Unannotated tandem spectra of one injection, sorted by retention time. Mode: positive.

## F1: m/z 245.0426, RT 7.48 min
245.043 100
86.097 43
197.129 40
120.081 5

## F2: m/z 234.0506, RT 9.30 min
234.050 100
137.083 14
201.102 2

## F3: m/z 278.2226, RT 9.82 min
196.145 100
278.223 71
114.066 20

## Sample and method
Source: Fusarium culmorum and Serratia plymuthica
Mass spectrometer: Q-Exactive
Preparation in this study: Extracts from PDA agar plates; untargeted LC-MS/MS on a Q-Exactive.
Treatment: co-culture interaction zone
Medium: PDA agar
Title: Fusarium - Serratia Interaction
Accession: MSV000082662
